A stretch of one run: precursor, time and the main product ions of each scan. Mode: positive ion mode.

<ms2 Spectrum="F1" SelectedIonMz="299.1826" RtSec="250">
<mz_array>299.183 297.242 283.925 283.173 261.015 253.173 196.122 195.140 147.060</mz_array>
<intensity_array>100 5 6 9 7 11 5 6 8</intensity_array>
</ms2>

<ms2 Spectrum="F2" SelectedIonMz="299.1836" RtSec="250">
<mz_array>299.184 279.230 269.859 267.035 259.083 144.955 141.009 89.058</mz_array>
<intensity_array>100 7 6 11 6 9 7 9</intensity_array>
</ms2>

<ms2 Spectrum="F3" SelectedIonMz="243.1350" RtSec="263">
<mz_array>243.135 201.026 134.104</mz_array>
<intensity_array>100 3 3</intensity_array>
</ms2>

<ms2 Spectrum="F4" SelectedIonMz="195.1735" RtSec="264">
<mz_array>195.173 190.982 177.030 176.968 172.972 170.981 170.953 167.969 167.055 167.020 159.098 155.970 154.961 154.052 153.139 151.094 149.049 139.107 137.104 136.960 135.048 134.965 133.093 131.950 116.995 111.961 98.986 89.054</mz_array>
<intensity_array>100 29 64 37 27 66 43 24 46 30 25 25 27 30 35 31 22 57 37 28 58 46 34 28 27 25 23 58</intensity_array>
</ms2>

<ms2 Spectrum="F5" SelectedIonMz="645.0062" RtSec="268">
<mz_array>645.010 610.677 609.089 558.934 547.799 545.124 545.001 463.015 402.844 391.149 385.806 374.968 368.993 261.095 212.970 212.941 201.049</mz_array>
<intensity_array>100 20 22 20 18 17 17 32 20 25 17 18 32 20 25 17 25</intensity_array>
</ms2>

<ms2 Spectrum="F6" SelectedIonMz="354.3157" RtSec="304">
<mz_array>354.318 352.195 349.305 349.275 333.289 332.308 331.302 314.293 313.292 295.275 293.265 252.277 251.275 163.114 148.082 147.087 124.945 99.053 89.034 76.999</mz_array>
<intensity_array>23 5 5 4 7 9 100 5 21 4 4 6 7 5 5 9 6 6 7 4</intensity_array>
</ms2>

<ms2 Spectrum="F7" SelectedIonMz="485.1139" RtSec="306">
<mz_array>485.116 445.805 422.246 421.141 404.231 365.137 330.846 301.008 299.057 268.064 239.905 173.075</mz_array>
<intensity_array>100 4 4 2 3 3 3 2 3 3 3 2</intensity_array>
</ms2>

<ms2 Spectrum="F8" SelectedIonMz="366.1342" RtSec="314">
<mz_array>352.789 329.206 259.131 258.794 206.163 197.039</mz_array>
<intensity_array>81 65 68 68 71 100</intensity_array>
</ms2>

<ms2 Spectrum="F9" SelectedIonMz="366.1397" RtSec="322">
<mz_array>366.140 364.230 157.974</mz_array>
<intensity_array>100 89 51</intensity_array>
</ms2>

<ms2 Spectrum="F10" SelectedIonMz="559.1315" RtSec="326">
<mz_array>559.132 501.256 430.945 426.832 398.217 374.098 373.103 373.054 372.120 371.092 358.063 357.065 356.068 355.073 348.943 337.098 318.085 299.073 297.080 291.159 285.028 226.039 225.059 223.060 190.061 185.062 167.053 149.048</mz_array>
<intensity_array>100 2 1 1 1 5 6 1 1 1 1 5 3 1 1 2 2 5 1 1 2 1 3 2 1 1 1 1</intensity_array>
</ms2>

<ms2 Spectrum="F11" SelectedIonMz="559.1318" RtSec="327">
<mz_array>559.132 518.877 503.177 447.112 442.922 374.102 373.101 373.078 372.112 371.104 357.925 357.061 355.069 303.870 300.079 299.065 285.999 283.044 281.043 226.062 226.038 225.066 224.058 223.064 211.111 190.105 142.903 93.010</mz_array>
<intensity_array>100 1 2 2 1 5 6 2 4 4 2 2 1 1 3 2 2 2 2 1 2 4 3 3 2 3 1 2</intensity_array>
</ms2>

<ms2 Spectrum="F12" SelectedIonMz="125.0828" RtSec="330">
<mz_array>116.974</mz_array>
<intensity_array>100</intensity_array>
</ms2>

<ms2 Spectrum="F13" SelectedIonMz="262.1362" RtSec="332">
<mz_array>262.136 219.876 193.097</mz_array>
<intensity_array>100 37 33</intensity_array>
</ms2>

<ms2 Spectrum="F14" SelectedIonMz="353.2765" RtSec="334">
<mz_array>351.261 349.315 345.309 332.307 331.929 331.304 329.305 313.293 296.286 261.198 229.200 195.094 184.976 175.127 167.144 161.111 157.029 149.093 147.080 143.089 131.087 117.072 103.068 93.032 89.034 78.001 76.999 75.022</mz_array>
<intensity_array>13 17 9 9 7 100 10 26 12 7 7 6 7 6 8 10 9 10 9 7 11 17 8 8 7 7 12 12</intensity_array>
</ms2>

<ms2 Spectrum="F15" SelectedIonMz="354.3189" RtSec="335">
<mz_array>354.319 352.368 352.246 349.318 332.306 331.302 315.282 314.299 313.295 296.303 277.261 275.240 268.245 258.866 240.958 200.150 193.150 147.078 117.068 113.074 95.013 76.999 76.021</mz_array>
<intensity_array>18 4 4 9 17 100 5 18 24 6 5 6 4 5 5 5 8 5 10 4 6 5 7</intensity_array>
</ms2>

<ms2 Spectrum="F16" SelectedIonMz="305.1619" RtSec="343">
<mz_array>305.159 298.900 282.902 280.897 280.865 264.887 244.887 216.880 138.903</mz_array>
<intensity_array>100 11 5 24 6 5 5 5 6</intensity_array>
</ms2>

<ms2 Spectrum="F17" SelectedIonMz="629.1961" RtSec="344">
<mz_array>626.526 549.414 447.112 446.131 445.120 443.363 389.112 373.100 372.126 372.099 371.102 359.029 358.071 357.059 356.074 355.068 341.015 300.063 299.058 298.087 297.089 291.125 287.009 266.999 227.044 224.073 223.061 210.006</mz_array>
<intensity_array>9 12 13 14 10 8 16 28 18 18 100 19 9 18 20 38 10 14 18 18 11 8 11 9 11 12 31 7</intensity_array>
</ms2>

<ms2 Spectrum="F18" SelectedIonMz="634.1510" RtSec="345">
<mz_array>634.147 632.177 447.116 376.104 375.108 374.126 374.093 373.095 372.107 371.100 359.103 359.026 358.074 357.071 355.069 342.038 302.061 299.086 298.086 263.172 227.051 226.049 225.065 224.061 223.059 151.034 137.051 129.065</mz_array>
<intensity_array>100 4 5 4 7 6 5 5 6 11 4 3 10 20 9 4 3 5 5 5 4 6 5 5 9 3 4 3</intensity_array>
</ms2>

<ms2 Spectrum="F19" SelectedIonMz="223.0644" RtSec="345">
<mz_array>223.066 210.996 209.031 209.000 207.084 200.976 177.957 167.937 162.120 159.941 150.948 138.965</mz_array>
<intensity_array>100 28 30 25 32 97 21 29 25 21 19 27</intensity_array>
</ms2>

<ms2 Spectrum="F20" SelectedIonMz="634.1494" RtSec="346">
<mz_array>634.153 632.412 632.142 587.668 447.083 376.112 373.096 372.100 372.013 362.030 357.039 356.082 341.014 338.104 336.198 300.800 298.076 287.012 284.995 283.255 282.066 257.092 228.049 225.043 224.059 198.103 168.053 80.051</mz_array>
<intensity_array>100 5 6 6 5 7 18 8 6 7 5 5 6 5 5 5 5 8 6 6 5 5 4 14 5 6 5 9</intensity_array>
</ms2>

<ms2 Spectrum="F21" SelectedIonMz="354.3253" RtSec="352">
<mz_array>354.321 349.318 337.227 337.183 333.312 333.249 332.307 331.306 315.911 314.298 313.291 297.279 274.255 266.065 251.216 221.138 209.168 197.078 185.047 147.083 145.100 133.085 132.080 131.087 114.077 111.057 95.012 77.003</mz_array>
<intensity_array>51 12 9 6 12 7 47 100 10 5 45 8 5 5 6 5 9 7 5 5 6 7 6 12 8 5 28 8</intensity_array>
</ms2>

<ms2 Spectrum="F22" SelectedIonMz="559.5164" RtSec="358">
<mz_array>559.522 554.307 505.886 497.394 458.697 447.541 446.948 421.665 383.064 374.810 358.984 347.054 337.091 330.849 330.106 265.084 264.104 261.145 255.046 179.111 165.119</mz_array>
<intensity_array>100 3 4 3 3 5 3 3 4 4 4 3 3 3 4 3 3 4 3 3 5</intensity_array>
</ms2>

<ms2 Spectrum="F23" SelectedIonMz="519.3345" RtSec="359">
<mz_array>517.401 517.188 516.456 516.421 516.340 516.140 483.289 481.281 461.336 461.306 460.309 459.304 457.135 422.255 404.976 404.239 403.242 365.188 348.176 347.180 345.165 292.116 291.116 236.052 235.051 228.048 198.003 190.905</mz_array>
<intensity_array>6 4 4 4 6 4 4 12 6 10 19 100 4 4 4 11 52 4 5 48 4 4 17 4 19 4 4 10</intensity_array>
</ms2>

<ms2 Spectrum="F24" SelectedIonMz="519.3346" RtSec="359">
<mz_array>513.711 495.087 481.290 478.225 475.920 474.115 462.327 461.299 460.312 459.302 459.203 454.741 432.752 424.835 404.237 403.245 355.812 352.243 350.798 349.178 348.194 347.180 328.156 298.346 292.124 291.115 235.050 190.902</mz_array>
<intensity_array>5 5 8 6 5 5 7 5 30 100 8 5 5 4 17 54 5 6 4 5 9 38 5 6 6 15 33 8</intensity_array>
</ms2>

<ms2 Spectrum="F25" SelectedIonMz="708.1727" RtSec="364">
<mz_array>708.169 705.545 702.842 448.118 446.114 431.096 430.080 375.099 374.087 373.094 372.103 371.095 361.063 361.025 359.047 357.072 355.062 305.022 303.071 300.066 299.060 285.010 268.991 267.978 225.051 224.062 223.064 184.078</mz_array>
<intensity_array>100 4 3 7 5 5 4 4 3 10 7 5 3 7 5 8 6 4 4 5 5 8 3 4 3 6 3 5</intensity_array>
</ms2>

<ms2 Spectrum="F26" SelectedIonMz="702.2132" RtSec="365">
<mz_array>702.218 519.150 448.113 447.119 446.120 445.119 431.088 430.097 429.089 374.097 373.101 372.103 371.103 360.028 359.027 357.066 356.071 355.073 341.017 301.059 300.067 299.063 297.082 285.008 281.053 224.067 223.065 167.054</mz_array>
<intensity_array>7 7 7 10 25 35 15 12 24 7 22 45 100 8 8 12 26 40 8 6 12 17 20 17 11 9 34 6</intensity_array>
</ms2>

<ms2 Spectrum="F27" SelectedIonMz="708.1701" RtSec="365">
<mz_array>708.166 552.048 494.661 449.139 448.121 447.118 431.081 429.090 385.065 374.091 373.095 372.143 372.098 362.034 357.063 356.074 355.075 301.051 299.086 298.081 284.048 283.048 267.012 263.132 225.051 223.063 192.074 151.041</mz_array>
<intensity_array>100 3 4 5 6 7 6 6 3 9 9 3 4 9 6 6 8 3 10 6 5 4 6 4 8 8 3 3</intensity_array>
</ms2>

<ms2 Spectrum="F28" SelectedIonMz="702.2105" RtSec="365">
<mz_array>702.215 447.116 446.124 445.121 432.081 431.093 430.089 429.087 373.108 372.102 371.104 359.030 358.065 357.061 356.078 355.072 341.020 337.115 299.059 298.085 297.084 285.009 281.053 271.055 268.977 265.084 225.042 223.066</mz_array>
<intensity_array>15 11 14 50 7 11 11 33 16 51 100 23 11 6 20 54 13 7 19 20 24 7 20 6 13 6 18 48</intensity_array>
</ms2>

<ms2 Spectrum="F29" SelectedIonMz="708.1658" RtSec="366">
<mz_array>708.175 692.598 625.507 610.594 603.634 448.115 447.124 426.986 421.312 374.106 373.100 372.960 357.070 355.068 302.060 299.867 299.065 298.951 286.010 284.989 225.057 223.062 209.077 207.037 205.023 203.051 191.076 176.157</mz_array>
<intensity_array>100 7 7 7 7 10 7 7 7 7 19 16 13 11 9 6 7 6 7 9 16 15 8 6 8 11 12 10</intensity_array>
</ms2>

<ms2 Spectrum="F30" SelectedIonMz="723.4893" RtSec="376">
<mz_array>721.486 717.112 686.425 685.445 665.475 664.452 663.450 648.099 608.401 607.386 552.344 551.323 537.896 495.254 485.781 441.293 439.202 396.882 384.126 383.142 361.279 337.106 323.191 262.133 231.928 207.021 200.969 121.095</mz_array>
<intensity_array>7 6 7 18 9 31 100 6 23 52 14 38 5 12 5 5 14 5 8 15 6 6 7 5 5 6 5 7</intensity_array>
</ms2>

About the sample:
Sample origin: Homo sapiens
MS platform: maXis
Clinical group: healthy
Material: urine
Dataset: DrugMetabolism
Repository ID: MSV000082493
